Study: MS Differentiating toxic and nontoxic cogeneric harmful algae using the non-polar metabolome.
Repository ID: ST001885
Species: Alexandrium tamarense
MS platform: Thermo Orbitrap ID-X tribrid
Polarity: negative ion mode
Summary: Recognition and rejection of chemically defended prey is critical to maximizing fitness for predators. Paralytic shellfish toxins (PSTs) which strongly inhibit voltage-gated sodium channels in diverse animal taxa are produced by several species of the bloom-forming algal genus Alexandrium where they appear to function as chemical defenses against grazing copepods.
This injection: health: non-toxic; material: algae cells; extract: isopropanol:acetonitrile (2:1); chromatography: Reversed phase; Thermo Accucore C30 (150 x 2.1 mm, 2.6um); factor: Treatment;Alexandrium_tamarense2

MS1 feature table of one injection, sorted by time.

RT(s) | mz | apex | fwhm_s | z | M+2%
340 | 733.610 | 2.0e5 | 5 | 1 | 36
340 | 775.719 | 2.0e5 | 8 | - | -
340 | 1353.831 | 1.7e5 | 6 | 1 | -
340 | 1205.974 | 4.3e5 | 4 | 1 | 33
340 | 692.664 | 3.9e5 | 8 | - | -
340 | 733.672 | 3.6e5 | 23 | 1 | -
340 | 871.646 | 2.2e5 | 6 | 1 | -
340 | 1015.976 | 1.6e5 | 5 | - | -
341 | 691.661 | 5.0e5 | 7 | - | -
341 | 847.646 | 3.8e5 | 6 | 1 | -
341 | 535.511 | 2.4e5 | 8 | - | -
341 | 565.520 | 2.4e5 | 8 | 1 | -
341 | 819.745 | 2.0e5 | 8 | - | -
341 | 605.551 | 1.7e5 | 7 | - | -
341 | 1118.500 | 1.7e5 | 4 | - | -
341 | 745.578 | 6.2e5 | 4 | 1 | 21
341 | 551.506 | 5.6e5 | 8 | 1 | -
341 | 705.677 | 5.2e5 | 4 | 1 | -
341 | 735.687 | 3.9e5 | 3 | 1 | -
341 | 761.703 | 2.6e5 | 15 | 1 | -
341 | 993.560 | 2.1e5 | 4 | 1 | -
341 | 791.714 | 1.9e5 | 15 | 1 | -
342 | 830.592 | 1.1e6 | 4 | 1 | 13
342 | 1006.002 | 7.6e5 | 6 | 1 | 25
342 | 807.578 | 7.0e5 | 4 | 1 | 14
342 | 737.536 | 5.0e5 | 4 | 1 | -
342 | 703.661 | 4.5e5 | 6 | 1 | -
342 | 747.687 | 3.7e5 | 6 | 1 | -
342 | 781.543 | 2.8e5 | 5 | 1 | -
342 | 691.552 | 2.7e5 | 6 | 1 | -
342 | 763.682 | 2.5e5 | 15 | - | -
342 | 751.584 | 2.2e5 | 3 | - | -
342 | 805.729 | 2.2e5 | 8 | 1 | -
342 | 687.520 | 1.8e5 | 3 | 1 | -
342 | 759.626 | 1.8e5 | 5 | 1 | -
342 | 691.599 | 6.9e5 | 4 | 1 | -
342 | 721.672 | 5.1e5 | 7 | 1 | 15
342 | 515.472 | 4.7e5 | 6 | 1 | 42
342 | 293.176 | 3.8e5 | 24 | - | -
342 | 593.487 | 3.4e5 | 4 | - | -
342 | 708.578 | 3.3e5 | 4 | 1 | -
342 | 1247.310 | 3.2e5 | 4 | 1 | -
342 | 639.477 | 2.8e5 | 4 | 1 | -
342 | 778.701 | 2.0e5 | 24 | - | -
342 | 595.542 | 1.8e5 | 4 | 1 | -
342 | 985.474 | 1.7e5 | 4 | - | -
343 | 777.600 | 8.6e5 | 3 | 1 | 11
343 | 731.528 | 5.4e5 | 6 | 1 | 13
343 | 705.512 | 3.7e5 | 6 | 1 | -
343 | 591.404 | 2.1e5 | 3 | 1 | -
343 | 717.615 | 2.1e5 | 4 | - | -
343 | 565.405 | 2.0e5 | 3 | 1 | -
343 | 547.399 | 1.8e5 | 3 | - | -
344 | 1490.056 | 2.0e5 | 3 | 1 | 63
344 | 1626.064 | 2.5e5 | 3 | 1 | 84
344 | 767.571 | 1.7e5 | 3 | 1 | -
346 | 848.348 | 4.4e5 | 4 | 1 | -
346 | 773.499 | 1.9e5 | 4 | 1 | -
346 | 799.515 | 1.7e5 | 3 | 1 | -
346 | 691.501 | 1.7e5 | 4 | - | -
346 | 1001.532 | 1.7e5 | 4 | - | -
346 | 973.512 | 5.8e5 | 6 | 1 | 48
347 | 1119.515 | 2.0e5 | 8 | - | -
347 | 628.552 | 1.8e5 | 6 | 1 | -
347 | 705.579 | 1.0e6 | 5 | 1 | 12
348 | 778.560 | 1.7e5 | 5 | - | -
349 | 724.519 | 4.8e5 | 4 | 1 | 15
349 | 1549.083 | 2.0e5 | 4 | 1 | 91
349 | 1120.518 | 1.7e5 | 6 | - | -
349 | 600.512 | 2.5e5 | 6 | 1 | -
349 | 1671.140 | 1.7e5 | 4 | 1 | 31
350 | 678.529 | 4.5e5 | 4 | 1 | -
350 | 799.582 | 2.1e5 | 6 | - | -
350 | 988.709 | 2.1e5 | 5 | 1 | 29
350 | 715.533 | 3.1e5 | 7 | 1 | -
351 | 804.576 | 1.1e6 | 6 | 1 | 13
351 | 789.565 | 6.5e5 | 6 | 1 | 10
351 | 748.503 | 1.7e5 | 3 | - | -
351 | 749.499 | 6.4e5 | 4 | 1 | -
351 | 749.605 | 3.9e5 | 6 | 1 | -
351 | 653.584 | 3.2e5 | 4 | 1 | -
351 | 1576.048 | 2.1e5 | 4 | 1 | 47
351 | 821.630 | 1.7e5 | 4 | 1 | -
352 | 967.509 | 1.7e5 | 3 | 1 | -
352 | 1258.005 | 5.6e5 | 4 | 1 | 42
352 | 775.621 | 2.8e5 | 5 | 1 | -
352 | 825.604 | 2.1e5 | 8 | - | -
352 | 1257.009 | 1.8e5 | 4 | - | -
352 | 1284.005 | 1.7e5 | 4 | 1 | 52
352 | 847.646 | 1.7e5 | 11 | - | -
353 | 680.515 | 1.2e6 | 5 | - | -
353 | 551.517 | 4.1e5 | 5 | 1 | -
353 | 637.505 | 4.0e5 | 3 | 1 | -
353 | 1662.873 | 2.3e5 | 3 | 1 | 54
353 | 965.529 | 1.9e5 | 5 | 1 | -
353 | 1013.550 | 1.8e5 | 6 | 1 | -
353 | 897.662 | 1.6e5 | 5 | 1 | -
354 | 672.534 | 1.9e5 | 5 | 1 | 30
355 | 838.307 | 1.1e6 | 7 | 1 | 7
355 | 830.592 | 9.2e5 | 4 | 1 | 14
355 | 591.535 | 2.6e5 | 11 | 1 | -
355 | 156.981 | 1.7e5 | 7 | - | -
356 | 707.527 | 5.3e5 | 4 | 1 | -
356 | 159.975 | 3.4e5 | 8 | - | -
356 | 1033.666 | 2.2e5 | 5 | 1 | 34
356 | 551.506 | 2.1e5 | 14 | - | -
357 | 1382.749 | 2.8e5 | 7 | 1 | 45
357 | 1346.749 | 2.4e5 | 6 | 1 | 30
357 | 844.595 | 1.6e5 | 4 | 1 | -
357 | 709.562 | 1.6e5 | 6 | 1 | -
358 | 986.707 | 2.2e5 | 4 | 1 | -
359 | 535.511 | 1.7e5 | 18 | - | -
360 | 1255.702 | 5.7e5 | 7 | 1 | 32
360 | 817.657 | 5.3e5 | 7 | 1 | 16
360 | 679.552 | 1.9e5 | 5 | 1 | -
361 | 663.630 | 1.2e6 | 20 | 1 | 12
361 | 647.635 | 4.3e5 | 5 | 1 | -
361 | 721.672 | 4.1e5 | 16 | 1 | 18
361 | 731.528 | 3.2e5 | 6 | 1 | -
361 | 733.562 | 1.7e5 | 4 | 1 | -
362 | 703.661 | 3.3e5 | 13 | 1 | -
362 | 667.515 | 3.2e5 | 6 | 1 | -
362 | 823.646 | 2.3e5 | 4 | 1 | -
362 | 843.672 | 2.2e5 | 5 | 1 | -
362 | 995.576 | 5.1e5 | 4 | 1 | 21
363 | 716.552 | 8.8e5 | 5 | - | -
363 | 248.961 | 3.6e5 | 10 | - | -
363 | 735.687 | 2.6e5 | 16 | 1 | -
364 | 785.536 | 4.9e5 | 6 | 1 | 13
364 | 691.661 | 4.5e5 | 28 | 1 | 17
364 | 345.104 | 1.9e5 | 16 | - | -
365 | 1101.741 | 2.1e5 | 4 | 1 | 33
365 | 493.427 | 1.6e5 | 6 | - | -
365 | 1147.714 | 4.3e5 | 6 | 1 | 32
366 | 719.594 | 6.9e5 | 5 | 1 | -
366 | 749.499 | 1.9e5 | 4 | 1 | -
367 | 899.677 | 2.2e5 | 9 | 1 | -
367 | 791.616 | 1.9e5 | 4 | 1 | 36
367 | 681.512 | 1.2e6 | 6 | 1 | 9
367 | 654.500 | 3.6e5 | 5 | 1 | -
367 | 670.563 | 3.3e5 | 4 | 1 | -
367 | 705.677 | 2.9e5 | 20 | - | -
367 | 723.484 | 2.8e5 | 7 | 1 | -
367 | 1003.485 | 1.7e5 | 4 | 1 | -
368 | 883.667 | 6.4e5 | 4 | 1 | 15
368 | 693.531 | 5.3e5 | 4 | 1 | -
368 | 566.551 | 4.7e5 | 4 | 1 | -
368 | 819.672 | 1.8e5 | 9 | 1 | -
369 | 1180.117 | 5.8e5 | 3 | 1 | 34
369 | 629.547 | 5.3e5 | 4 | 1 | -
369 | 638.553 | 4.2e5 | 4 | 1 | 42
369 | 565.520 | 2.9e5 | 17 | 1 | -
369 | 873.662 | 2.4e5 | 6 | 1 | -
369 | 898.579 | 3.3e5 | 6 | 1 | -
370 | 173.435 | 1.7e5 | 13 | - | -
371 | 818.592 | 1.3e6 | 6 | 1 | 12
371 | 1579.131 | 4.3e5 | 4 | 1 | 67
371 | 1014.572 | 8.8e5 | 4 | 1 | 10
371 | 723.535 | 6.0e5 | 5 | 1 | -
371 | 677.545 | 3.9e5 | 5 | 1 | -
371 | 1576.130 | 2.2e5 | 3 | 1 | 62
371 | 1356.731 | 1.7e5 | 5 | - | -
372 | 810.556 | 3.9e5 | 4 | 1 | -
372 | 764.566 | 3.8e5 | 5 | 1 | -
372 | 1334.749 | 3.6e5 | 5 | 1 | 28
372 | 1396.765 | 2.9e5 | 4 | 1 | 43
372 | 599.528 | 2.5e5 | 4 | 1 | -
372 | 1978.144 | 2.1e5 | 4 | 1 | -
372 | 686.549 | 1.8e5 | 4 | 1 | -
372 | 933.683 | 4.7e5 | 6 | 1 | 22
372 | 1079.558 | 3.6e5 | 5 | 1 | 25
372 | 707.527 | 3.4e5 | 6 | 1 | -
372 | 771.615 | 3.1e5 | 7 | 1 | -
373 | 733.708 | 1.8e5 | 7 | 1 | -
375 | 959.699 | 1.7e5 | 3 | 1 | -
375 | 935.518 | 1.1e6 | 4 | 1 | 19
375 | 1322.330 | 4.1e5 | 4 | 1 | 62
375 | 1321.329 | 3.0e5 | 4 | - | -
375 | 715.533 | 2.2e5 | 4 | 1 | -
376 | 1047.682 | 2.0e5 | 4 | 1 | -
376 | 996.676 | 4.1e5 | 5 | 1 | -
376 | 715.646 | 2.4e5 | 4 | 1 | -
377 | 692.340 | 2.0e5 | 5 | 1 | -
378 | 1945.976 | 2.3e5 | 4 | 1 | -
379 | 1101.468 | 1.0e6 | 3 | 1 | 38
380 | 1656.030 | 8.7e5 | 4 | 1 | 68
380 | 977.462 | 5.3e5 | 4 | 1 | 54
380 | 827.514 | 3.3e5 | 4 | 1 | -
380 | 992.487 | 9.2e5 | 4 | 1 | 11
381 | 825.531 | 5.2e5 | 5 | 1 | 21
381 | 791.616 | 1.9e5 | 4 | 1 | -
381 | 509.459 | 2.1e5 | 4 | - | -
382 | 756.547 | 4.6e5 | 5 | - | -
383 | 1147.746 | 6.1e5 | 5 | 1 | 36
383 | 731.528 | 2.4e5 | 6 | - | -
383 | 818.592 | 5.9e5 | 4 | 1 | -
383 | 1281.831 | 4.5e5 | 4 | 1 | 30
383 | 1348.765 | 2.4e5 | 4 | 1 | 32
386 | 1071.715 | 3.3e5 | 4 | 1 | -
386 | 1141.686 | 3.0e5 | 4 | 1 | -
